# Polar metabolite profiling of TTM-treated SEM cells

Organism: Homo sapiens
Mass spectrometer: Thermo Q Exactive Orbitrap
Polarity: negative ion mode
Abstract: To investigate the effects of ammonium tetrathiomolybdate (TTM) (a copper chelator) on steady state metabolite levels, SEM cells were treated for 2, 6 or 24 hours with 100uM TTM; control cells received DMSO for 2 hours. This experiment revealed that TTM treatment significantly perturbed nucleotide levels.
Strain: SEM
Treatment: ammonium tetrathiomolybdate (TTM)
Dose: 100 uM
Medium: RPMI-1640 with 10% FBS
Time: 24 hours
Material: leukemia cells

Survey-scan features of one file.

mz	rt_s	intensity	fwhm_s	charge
106.996	1110	1.4e6	9	-
164.978	1110	9.5e5	26	-
109.040	1110	9.2e5	7	-
216.934	1110	8.8e5	15	-
219.968	1110	7.3e5	6	-
163.994	1110	7.2e5	26	-
155.000	1110	6.2e5	14	-
199.982	1110	6.1e5	17	-
378.885	1110	5.8e5	18	-
508.848	1110	5.2e5	22	-
739.259	1110	4.4e5	15	-
646.788	1110	3.9e5	20	-
157.011	1110	3.5e5	20	-
878.210	1110	3.5e5	13	-
246.897	1110	2.4e5	28	-
701.783	1110	2.2e5	9	-
124.983	1110	2.2e5	33	-
852.720	1110	2.2e5	20	-
257.921	1110	2.2e5	21	-
118.041	1110	2.1e5	7	-
345.911	1110	1.9e5	14	-
453.849	1111	1.8e6	20	-
758.756	1111	1.7e6	17	1
211.952	1111	1.6e6	29	-
825.730	1111	1.3e6	17	1
227.947	1111	1.1e6	26	-
246.942	1111	9.4e5	24	-
654.789	1111	6.1e5	22	-
156.955	1111	5.7e5	18	-
574.819	1111	5.5e5	15	-
162.950	1111	5.2e5	22	-
465.855	1111	5.0e5	24	-
767.415	1111	4.2e5	21	-
588.834	1111	4.1e5	17	-
180.960	1111	4.0e5	26	-
895.368	1111	4.0e5	29	-
313.917	1111	4.0e5	22	-
692.783	1111	3.5e5	17	-
417.861	1111	3.1e5	23	-
180.926	1111	3.1e5	23	-
